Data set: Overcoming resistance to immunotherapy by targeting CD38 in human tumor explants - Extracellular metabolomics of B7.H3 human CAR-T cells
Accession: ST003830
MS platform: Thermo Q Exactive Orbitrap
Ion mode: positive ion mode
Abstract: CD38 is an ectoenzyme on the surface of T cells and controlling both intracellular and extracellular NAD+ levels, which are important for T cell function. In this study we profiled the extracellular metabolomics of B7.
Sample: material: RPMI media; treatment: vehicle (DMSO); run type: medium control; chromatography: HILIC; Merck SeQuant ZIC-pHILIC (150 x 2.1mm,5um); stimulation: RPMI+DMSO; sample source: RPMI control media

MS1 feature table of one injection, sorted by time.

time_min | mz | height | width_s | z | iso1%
7.03 | 201.040 | 5.8e5 | 14 | - | -
7.03 | 290.135 | 5.5e5 | 7 | - | -
7.05 | 367.150 | 2.4e6 | 14 | 1 | 18
7.05 | 258.992 | 6.0e5 | 27 | - | -
7.07 | 244.118 | 1.4e6 | 10 | - | -
7.07 | 201.074 | 5.7e5 | 7 | - | -
7.07 | 182.129 | 5.4e5 | 13 | - | -
7.07 | 181.053 | 5.2e5 | 8 | - | -
7.09 | 302.121 | 3.0e6 | 7 | - | -
7.09 | 216.123 | 1.3e6 | 9 | - | -
7.09 | 325.038 | 1.0e6 | 10 | - | -
7.09 | 144.102 | 1.0e6 | 19 | - | -
7.09 | 311.147 | 5.8e5 | 6 | - | -
7.09 | 234.134 | 4.7e5 | 10 | - | -
7.09 | 142.134 | 4.0e5 | 21 | - | -
7.11 | 141.066 | 3.1e6 | 6 | - | -
7.11 | 77.091 | 3.1e6 | 5 | - | -
7.11 | 143.082 | 1.8e6 | 15 | - | -
7.11 | 242.114 | 1.4e6 | 7 | 1 | 10
7.11 | 303.056 | 1.3e6 | 7 | - | -
7.11 | 123.055 | 1.2e6 | 7 | - | -
7.11 | 144.066 | 1.0e6 | 6 | - | -
7.11 | 175.108 | 9.6e5 | 7 | - | -
7.11 | 152.032 | 8.7e5 | 5 | - | -
7.11 | 410.105 | 8.0e5 | 6 | - | -
7.11 | 253.067 | 7.3e5 | 7 | - | -
7.11 | 136.043 | 7.3e5 | 6 | - | -
7.11 | 384.113 | 6.3e5 | 8 | - | -
7.11 | 162.076 | 6.2e5 | 29 | - | -
7.11 | 146.081 | 6.1e5 | 38 | - | -
7.11 | 215.041 | 5.7e5 | 9 | - | -
7.11 | 272.135 | 5.7e5 | 6 | - | -
7.11 | 278.075 | 5.3e5 | 6 | - | -
7.11 | 341.083 | 5.1e5 | 5 | - | -
7.11 | 212.103 | 4.7e5 | 6 | - | -
7.11 | 211.069 | 4.5e5 | 5 | - | -
7.11 | 209.092 | 4.0e5 | 11 | - | -
7.11 | 307.115 | 3.8e5 | 14 | - | -
7.13 | 118.082 | 3.3e6 | 9 | - | -
7.13 | 119.016 | 3.2e6 | 8 | - | -
7.13 | 201.087 | 2.9e6 | 8 | 1 | 13
7.13 | 171.077 | 2.2e6 | 7 | - | -
7.13 | 96.081 | 2.0e6 | 6 | - | -
7.13 | 192.075 | 1.9e6 | 9 | 1 | 8
7.13 | 84.045 | 1.7e6 | 14 | - | -
7.13 | 259.093 | 1.3e6 | 6 | - | -
7.13 | 160.097 | 1.0e6 | 7 | - | -
7.13 | 126.103 | 1.0e6 | 11 | - | -
7.13 | 358.125 | 1.0e6 | 13 | - | -
7.13 | 289.090 | 9.3e5 | 5 | - | -
7.13 | 198.088 | 8.9e5 | 15 | - | -
7.13 | 170.083 | 8.1e5 | 13 | - | -
7.13 | 184.072 | 7.0e5 | 7 | - | -
7.13 | 216.098 | 6.1e5 | 17 | - | -
7.13 | 274.140 | 5.8e5 | 6 | - | -
7.13 | 198.077 | 5.2e5 | 7 | - | -
7.13 | 170.033 | 5.1e5 | 6 | - | -
7.13 | 284.113 | 4.7e5 | 6 | - | -
7.13 | 347.091 | 4.6e5 | 7 | - | -
7.13 | 369.112 | 4.4e5 | 8 | - | -
7.13 | 215.103 | 4.1e5 | 18 | - | -
7.13 | 286.033 | 3.9e5 | 8 | - | -
7.13 | 355.055 | 3.9e5 | 7 | - | -
7.15 | 171.090 | 2.6e6 | 10 | - | -
7.15 | 295.129 | 1.3e6 | 7 | 1 | 21
7.15 | 109.076 | 1.2e6 | 11 | - | -
7.15 | 118.051 | 1.2e6 | 9 | - | -
7.15 | 353.119 | 7.3e5 | 8 | - | -
7.15 | 214.071 | 5.6e5 | 11 | - | -
7.15 | 344.134 | 5.1e5 | 13 | - | -
7.15 | 154.050 | 4.9e5 | 7 | - | -
7.15 | 317.098 | 4.8e5 | 9 | - | -
7.15 | 96.068 | 4.7e5 | 9 | - | -
7.15 | 220.082 | 4.3e5 | 11 | - | -
7.15 | 125.084 | 4.2e5 | 9 | - | -
7.15 | 109.040 | 4.0e5 | 6 | - | -
7.15 | 273.072 | 3.8e5 | 7 | - | -
7.15 | 398.141 | 3.8e5 | 9 | - | -
7.15 | 276.071 | 3.8e5 | 8 | - | -
7.16 | 395.097 | 1.1e6 | 7 | - | -
7.18 | 159.113 | 2.3e6 | 13 | 1 | 11
7.18 | 80.050 | 5.4e5 | 10 | - | -
7.18 | 113.071 | 4.3e5 | 10 | - | -
7.20 | 170.099 | 1.5e6 | 9 | - | -
7.20 | 283.117 | 1.3e6 | 10 | - | -
7.20 | 123.097 | 1.0e6 | 11 | - | -
7.20 | 356.218 | 7.5e5 | 10 | - | -
7.20 | 224.039 | 4.9e5 | 18 | - | -
7.22 | 156.102 | 3.3e6 | 14 | 1 | 11
7.22 | 170.118 | 1.5e6 | 14 | - | -
7.22 | 267.123 | 8.4e5 | 13 | - | -
7.22 | 118.076 | 8.3e5 | 9 | - | -
7.22 | 118.100 | 7.1e5 | 10 | - | -
7.22 | 73.078 | 4.7e5 | 10 | - | -
7.24 | 303.082 | 1.2e6 | 11 | - | -
7.24 | 118.053 | 1.2e6 | 11 | - | -
7.24 | 103.039 | 9.9e5 | 13 | - | -
7.24 | 224.140 | 4.9e5 | 8 | - | -
7.26 | 232.118 | 8.5e5 | 13 | - | -
7.28 | 116.037 | 2.7e6 | 5 | - | -
7.28 | 245.150 | 2.1e6 | 17 | - | -
7.28 | 242.102 | 1.1e6 | 14 | - | -
7.28 | 264.098 | 4.5e5 | 9 | - | -
7.30 | 127.050 | 2.1e6 | 10 | - | -
7.30 | 300.105 | 1.7e6 | 11 | - | -
7.30 | 382.097 | 6.3e5 | 15 | - | -
7.30 | 187.108 | 5.7e5 | 11 | - | -
7.30 | 85.029 | 5.4e5 | 13 | - | -
7.30 | 195.996 | 5.1e5 | 15 | - | -
7.30 | 198.113 | 4.5e5 | 25 | - | -
7.32 | 245.125 | 7.9e5 | 22 | - | -
7.32 | 221.092 | 7.1e5 | 24 | - | -
7.34 | 117.078 | 1.5e6 | 7 | - | -
7.34 | 231.134 | 8.1e5 | 16 | - | -
7.34 | 231.077 | 6.8e5 | 10 | - | -
7.34 | 138.053 | 4.9e5 | 22 | - | -
7.36 | 116.059 | 1.1e6 | 15 | - | -
7.38 | 121.081 | 3.0e6 | 16 | - | -
7.38 | 157.097 | 2.6e6 | 18 | - | -
7.38 | 121.088 | 6.3e5 | 15 | - | -
7.39 | 368.167 | 5.4e5 | 7 | - | -
7.41 | 241.155 | 3.3e6 | 17 | 1 | 18
7.41 | 75.076 | 2.8e6 | 17 | - | -
7.41 | 116.085 | 2.3e6 | 8 | - | -
7.41 | 160.035 | 2.0e6 | 12 | - | -
7.41 | 186.088 | 7.5e5 | 18 | - | -
7.41 | 194.048 | 5.6e5 | 13 | - | -
7.43 | 116.036 | 2.4e6 | 7 | - | -
7.43 | 202.217 | 7.3e5 | 21 | - | -
7.45 | 354.203 | 4.2e5 | 14 | - | -
7.47 | 116.057 | 1.8e6 | 9 | - | -
7.47 | 372.140 | 5.1e5 | 10 | - | -
7.47 | 253.046 | 4.4e5 | 8 | - | -
7.49 | 116.105 | 2.6e6 | 7 | - | -
7.49 | 160.097 | 8.6e5 | 15 | - | -
7.49 | 175.072 | 6.6e5 | 17 | - | -
7.51 | 378.140 | 1.9e6 | 12 | 1 | 19
7.51 | 211.106 | 4.6e5 | 10 | - | -
7.53 | 275.087 | 2.1e6 | 68 | - | -
7.53 | 327.158 | 1.1e6 | 21 | - | -
7.53 | 217.118 | 5.5e5 | 10 | - | -
7.53 | 126.092 | 4.6e5 | 26 | - | -
7.55 | 257.077 | 1.9e6 | 16 | 1 | 20
7.55 | 269.074 | 7.2e5 | 14 | - | -
7.55 | 279.059 | 7.2e5 | 12 | - | -
7.55 | 257.125 | 6.4e5 | 23 | - | -
7.55 | 142.134 | 3.9e5 | 29 | - | -
7.57 | 184.061 | 9.4e5 | 21 | - | -
7.57 | 166.098 | 8.9e5 | 33 | - | -
7.57 | 136.070 | 7.1e5 | 5 | - | -
7.57 | 165.046 | 7.1e5 | 9 | - | -
7.57 | 182.149 | 5.4e5 | 3 | - | -
7.57 | 182.108 | 4.1e5 | 12 | - | -
7.57 | 160.108 | 3.8e5 | 12 | - | -
7.59 | 183.078 | 1.6e6 | 15 | - | -
7.59 | 211.072 | 5.8e5 | 15 | - | -
7.59 | 260.059 | 5.2e5 | 13 | - | -
7.59 | 188.071 | 5.1e5 | 38 | - | -
7.59 | 136.082 | 4.7e5 | 13 | - | -
7.59 | 172.108 | 4.5e5 | 10 | - | -
7.59 | 289.073 | 4.5e5 | 18 | - | -
7.61 | 226.045 | 2.1e6 | 14 | - | -
7.61 | 137.060 | 1.9e6 | 13 | - | -
7.61 | 223.108 | 1.6e6 | 14 | - | -
7.61 | 203.103 | 1.2e6 | 16 | - | -
7.61 | 132.066 | 1.0e6 | 9 | - | -
7.61 | 184.072 | 8.7e5 | 17 | - | -
7.61 | 206.082 | 8.3e5 | 12 | - | -
7.61 | 164.071 | 6.6e5 | 17 | - | -
7.61 | 257.090 | 4.8e5 | 15 | - | -
7.61 | 382.090 | 4.5e5 | 12 | - | -
7.61 | 219.134 | 3.9e5 | 12 | - | -
7.62 | 575.131 | 3.4e6 | 20 | 1 | 25
7.62 | 191.105 | 2.3e6 | 12 | - | -
7.62 | 285.058 | 1.6e6 | 16 | - | -
7.62 | 127.076 | 1.5e6 | 14 | - | -
7.62 | 91.054 | 1.5e6 | 12 | - | -
7.62 | 156.074 | 1.4e6 | 12 | - | -
7.62 | 366.116 | 1.4e6 | 16 | 1 | 19
7.62 | 194.085 | 1.2e6 | 71 | - | -
7.62 | 122.081 | 9.5e5 | 9 | - | -
7.62 | 95.049 | 8.8e5 | 13 | - | -
7.62 | 107.049 | 8.0e5 | 15 | - | -
7.62 | 144.096 | 6.1e5 | 10 | - | -
7.62 | 109.076 | 5.8e5 | 18 | - | -
7.62 | 160.076 | 5.5e5 | 12 | - | -
7.62 | 187.144 | 5.0e5 | 67 | - | -
7.62 | 123.049 | 4.0e5 | 9 | - | -
7.62 | 279.159 | 3.9e5 | 29 | - | -
7.64 | 171.090 | 1.3e6 | 15 | - | -
7.64 | 184.108 | 9.3e5 | 18 | - | -
7.64 | 303.082 | 6.4e5 | 13 | - | -
7.64 | 228.098 | 5.5e5 | 25 | - | -
7.64 | 191.111 | 3.9e5 | 20 | - | -
7.64 | 204.063 | 3.8e5 | 9 | - | -
7.66 | 182.075 | 2.8e6 | 14 | - | -
7.66 | 444.150 | 2.8e6 | 15 | 1 | 24
7.66 | 150.076 | 2.7e6 | 15 | - | -
7.66 | 126.103 | 1.7e6 | 13 | - | -
7.66 | 182.068 | 7.6e5 | 10 | - | -
7.66 | 242.150 | 6.9e5 | 13 | - | -
7.66 | 300.134 | 6.2e5 | 10 | - | -
7.66 | 113.035 | 6.2e5 | 16 | - | -
7.66 | 420.213 | 5.1e5 | 15 | - | -
7.66 | 173.082 | 4.9e5 | 14 | - | -
7.66 | 168.139 | 4.8e5 | 64 | - | -
7.66 | 286.103 | 4.6e5 | 17 | - | -
7.66 | 227.055 | 4.2e5 | 14 | - | -
7.66 | 200.201 | 4.2e5 | 48 | - | -
7.66 | 109.065 | 4.0e5 | 7 | - | -
7.68 | 100.076 | 1.2e6 | 14 | - | -
7.68 | 103.054 | 8.5e5 | 12 | - | -
7.68 | 367.050 | 7.3e5 | 23 | - | -
7.68 | 190.091 | 6.9e5 | 13 | - | -
7.68 | 597.112 | 6.0e5 | 13 | - | -
7.68 | 381.137 | 5.2e5 | 23 | - | -
7.68 | 122.068 | 5.0e5 | 9 | - | -
7.68 | 246.061 | 3.8e5 | 26 | - | -
7.70 | 264.079 | 1.9e6 | 20 | - | -
7.70 | 115.039 | 1.4e6 | 18 | - | -
7.70 | 288.134 | 4.3e5 | 14 | - | -
7.72 | 231.098 | 2.3e6 | 82 | - | -
7.72 | 300.123 | 1.7e6 | 13 | 1 | 24
7.72 | 391.285 | 1.2e6 | 229 | 1 | 32
7.72 | 228.196 | 1.1e6 | 68 | - | -
7.74 | 171.077 | 3.2e6 | 14 | 1 | 8
7.74 | 202.119 | 2.4e6 | 18 | 1 | 9
7.74 | 190.108 | 1.9e6 | 70 | - | -
7.74 | 170.129 | 1.5e6 | 24 | - | -
7.74 | 125.071 | 1.3e6 | 31 | - | -
7.74 | 133.061 | 1.1e6 | 14 | - | -
7.74 | 273.108 | 1.1e6 | 30 | - | -
7.74 | 153.066 | 7.3e5 | 18 | - | -
7.74 | 152.048 | 7.3e5 | 81 | - | -
7.74 | 146.980 | 6.9e5 | 23 | - | -
7.74 | 115.050 | 6.5e5 | 18 | - | -
7.74 | 123.079 | 3.9e5 | 21 | - | -
7.76 | 137.071 | 7.8e5 | 28 | - | -
7.76 | 126.066 | 3.9e5 | 31 | - | -
7.76 | 178.123 | 3.8e5 | 71 | - | -
7.78 | 162.076 | 8.5e5 | 10 | - | -
7.78 | 230.066 | 4.6e5 | 22 | - | -
7.80 | 161.092 | 3.1e6 | 13 | 1 | 14
7.80 | 144.982 | 1.3e6 | 38 | - | -
7.80 | 88.076 | 1.2e6 | 51 | - | -
7.80 | 128.107 | 5.1e5 | 66 | - | -
7.80 | 449.039 | 4.7e5 | 13 | - | -
7.80 | 204.160 | 4.6e5 | 16 | - | -
7.80 | 113.071 | 3.8e5 | 18 | - | -
7.82 | 162.105 | 2.8e6 | 9 | - | -
7.82 | 187.071 | 2.3e6 | 24 | 1 | 12
7.82 | 162.122 | 1.3e6 | 10 | - | -
7.82 | 291.119 | 9.2e5 | 16 | - | -
7.82 | 102.091 | 7.3e5 | 12 | - | -
7.84 | 236.014 | 2.3e6 | 38 | 1 | 7
7.84 | 367.097 | 9.1e5 | 10 | - | -
7.84 | 198.076 | 5.8e5 | 20 | - | -
7.84 | 251.988 | 5.3e5 | 15 | - | -
7.84 | 212.067 | 4.8e5 | 13 | - | -
7.84 | 201.051 | 4.7e5 | 15 | - | -
7.84 | 239.114 | 4.3e5 | 14 | - | -
7.84 | 210.088 | 3.7e5 | 56 | - | -
7.86 | 163.110 | 1.9e6 | 12 | - | -
7.86 | 144.066 | 1.5e6 | 20 | - | -
7.86 | 229.093 | 9.6e5 | 12 | - | -
7.86 | 215.103 | 6.2e5 | 20 | - | -
7.86 | 260.197 | 5.0e5 | 12 | - | -
7.86 | 152.082 | 4.2e5 | 64 | - | -
7.86 | 200.103 | 4.2e5 | 33 | - | -
7.87 | 150.058 | 1.5e6 | 24 | - | -
7.87 | 174.040 | 4.8e5 | 24 | - | -
7.87 | 109.101 | 4.6e5 | 70 | - | -
7.87 | 112.112 | 4.5e5 | 79 | - | -
7.89 | 89.035 | 1.3e6 | 13 | - | -
7.89 | 259.140 | 1.2e6 | 14 | - | -
7.89 | 162.167 | 9.5e5 | 10 | - | -
7.89 | 206.045 | 5.6e5 | 10 | - | -
7.89 | 153.114 | 3.7e5 | 13 | - | -
7.91 | 550.195 | 1.3e6 | 13 | 1 | 27
7.91 | 141.066 | 1.2e6 | 22 | - | -
7.91 | 251.075 | 1.0e6 | 12 | - | -
7.91 | 350.162 | 9.6e5 | 9 | - | -
7.91 | 206.102 | 6.5e5 | 13 | - | -
7.91 | 257.027 | 6.1e5 | 13 | - | -
7.91 | 308.113 | 4.3e5 | 29 | - | -
7.93 | 134.081 | 3.5e6 | 15 | 1 | 7
7.93 | 175.118 | 1.1e6 | 39 | - | -
7.93 | 245.113 | 6.3e5 | 17 | - | -
7.93 | 356.088 | 5.7e5 | 12 | - | -
7.93 | 294.155 | 5.5e5 | 43 | - | -
7.93 | 385.004 | 5.3e5 | 22 | - | -
7.93 | 212.104 | 4.9e5 | 14 | - | -
7.93 | 450.177 | 4.2e5 | 13 | - | -
7.93 | 549.198 | 4.1e5 | 12 | - | -
7.95 | 451.173 | 1.8e6 | 12 | - | -
7.95 | 244.079 | 8.0e5 | 15 | - | -
7.95 | 221.113 | 3.9e5 | 35 | - | -
7.99 | 495.076 | 1.5e6 | 16 | - | -
7.99 | 218.085 | 1.1e6 | 24 | - | -
7.99 | 155.045 | 9.1e5 | 6 | - | -
7.99 | 175.098 | 9.0e5 | 10 | - | -
7.99 | 194.118 | 8.1e5 | 69 | - | -
7.99 | 494.080 | 6.7e5 | 17 | - | -
7.99 | 163.060 | 5.3e5 | 14 | - | -
8.01 | 204.087 | 3.2e6 | 17 | - | -
8.01 | 202.071 | 1.1e6 | 21 | - | -
8.01 | 578.156 | 1.1e6 | 13 | - | -
8.01 | 155.082 | 9.2e5 | 31 | - | -
8.01 | 595.126 | 6.6e5 | 12 | - | -
8.01 | 488.178 | 4.5e5 | 13 | - | -
8.01 | 594.129 | 3.8e5 | 9 | - | -
8.03 | 112.076 | 3.1e6 | 16 | - | -
8.03 | 579.152 | 2.3e6 | 13 | 1 | 23
8.03 | 145.050 | 1.9e6 | 17 | - | -
8.03 | 406.080 | 1.7e6 | 13 | - | -
8.03 | 85.029 | 1.6e6 | 17 | - | -
8.03 | 156.102 | 1.2e6 | 13 | - | -
8.03 | 307.026 | 9.1e5 | 22 | - | -
8.03 | 261.121 | 6.5e5 | 24 | - | -
8.03 | 573.053 | 5.6e5 | 18 | - | -
8.03 | 574.196 | 5.2e5 | 12 | - | -
8.03 | 277.089 | 5.0e5 | 13 | - | -
8.03 | 601.134 | 3.8e5 | 10 | - | -
8.05 | 147.022 | 2.5e6 | 17 | - | -
8.05 | 185.092 | 2.2e6 | 37 | 1 | 10
8.05 | 195.038 | 2.0e6 | 13 | - | -
8.05 | 127.039 | 1.6e6 | 15 | - | -
8.05 | 413.084 | 1.4e6 | 16 | 1 | 21
8.05 | 176.105 | 1.2e6 | 14 | - | -
8.05 | 490.121 | 1.2e6 | 16 | - | -
8.05 | 129.102 | 1.1e6 | 15 | - | -
8.05 | 216.098 | 9.7e5 | 10 | - | -
8.05 | 250.051 | 8.9e5 | 46 | - | -
8.05 | 368.136 | 8.4e5 | 15 | - | -
8.05 | 469.080 | 8.2e5 | 14 | - | -
8.05 | 462.153 | 7.6e5 | 17 | - | -
8.05 | 235.081 | 5.5e5 | 23 | - | -
8.05 | 207.098 | 5.0e5 | 16 | - | -
8.05 | 218.114 | 4.9e5 | 25 | - | -
8.05 | 562.215 | 4.1e5 | 7 | - | -
8.05 | 281.030 | 4.0e5 | 17 | - | -
8.05 | 97.029 | 4.0e5 | 15 | - | -
8.07 | 197.090 | 2.1e6 | 15 | - | -
8.07 | 472.184 | 1.1e6 | 12 | - | -
8.07 | 243.098 | 1.0e6 | 16 | - | -
8.07 | 203.139 | 6.0e5 | 21 | - | -
8.07 | 166.071 | 5.1e5 | 28 | - | -
8.07 | 376.102 | 4.8e5 | 10 | - | -
8.07 | 380.048 | 4.8e5 | 28 | - | -
8.07 | 115.087 | 4.1e5 | 15 | - | -
8.09 | 287.081 | 2.0e6 | 10 | 1 | 15
8.09 | 258.109 | 1.1e6 | 13 | - | -
8.09 | 157.097 | 7.0e5 | 16 | - | -
8.09 | 187.225 | 5.2e5 | 83 | - | -
8.09 | 520.145 | 4.7e5 | 10 | - | -
8.10 | 332.095 | 2.8e6 | 13 | 1 | 18
8.10 | 302.071 | 1.5e6 | 21 | - | -
8.10 | 155.045 | 1.3e6 | 12 | - | -
8.10 | 188.092 | 7.6e5 | 10 | - | -
8.10 | 222.043 | 6.4e5 | 12 | - | -
8.10 | 382.152 | 5.6e5 | 16 | - | -
8.10 | 489.124 | 5.0e5 | 17 | - | -
8.10 | 225.098 | 4.8e5 | 14 | - | -
8.10 | 240.108 | 3.9e5 | 9 | - | -
8.10 | 365.156 | 3.9e5 | 24 | - | -
8.12 | 310.113 | 2.5e6 | 14 | 1 | 12
8.12 | 248.124 | 5.0e5 | 28 | - | -
8.12 | 212.104 | 4.4e5 | 18 | - | -
8.12 | 351.044 | 4.4e5 | 10 | - | -
8.12 | 855.639 | 4.2e5 | 18 | - | -
8.12 | 348.069 | 4.0e5 | 14 | - | -
8.14 | 392.193 | 3.1e6 | 12 | 1 | 19
8.14 | 329.062 | 1.6e6 | 10 | - | -
8.14 | 302.135 | 6.6e5 | 21 | - | -
8.16 | 349.052 | 2.4e6 | 10 | 1 | 12
8.16 | 318.130 | 9.2e5 | 12 | - | -
8.16 | 257.085 | 6.6e5 | 17 | - | -
8.16 | 84.081 | 5.7e5 | 15 | - | -
8.18 | 241.130 | 2.6e6 | 17 | 1 | 11
8.18 | 158.154 | 7.4e5 | 61 | - | -
8.18 | 341.084 | 4.2e5 | 9 | - | -
8.18 | 216.113 | 3.7e5 | 31 | - | -
8.20 | 192.087 | 3.4e6 | 9 | 1 | 8
8.20 | 172.133 | 2.3e6 | 67 | 1 | 11
8.20 | 159.077 | 2.1e6 | 13 | - | -
8.20 | 951.157 | 1.7e6 | 23 | - | -
8.20 | 222.097 | 9.3e5 | 20 | - | -
8.20 | 376.135 | 6.6e5 | 15 | - | -
8.22 | 951.045 | 2.3e6 | 21 | - | -
8.22 | 106.086 | 2.2e6 | 18 | - | -
8.22 | 310.096 | 2.0e6 | 12 | 1 | 13
8.22 | 292.085 | 1.3e6 | 10 | - | -
8.22 | 244.064 | 1.1e6 | 10 | - | -
8.22 | 855.941 | 8.0e5 | 14 | - | -
8.22 | 287.135 | 7.5e5 | 12 | - | -
8.22 | 203.086 | 6.8e5 | 14 | - | -
8.22 | 173.092 | 6.4e5 | 33 | - | -
8.22 | 261.054 | 5.3e5 | 9 | - | -
8.22 | 155.107 | 4.1e5 | 64 | - | -
8.22 | 168.066 | 3.8e5 | 43 | - | -
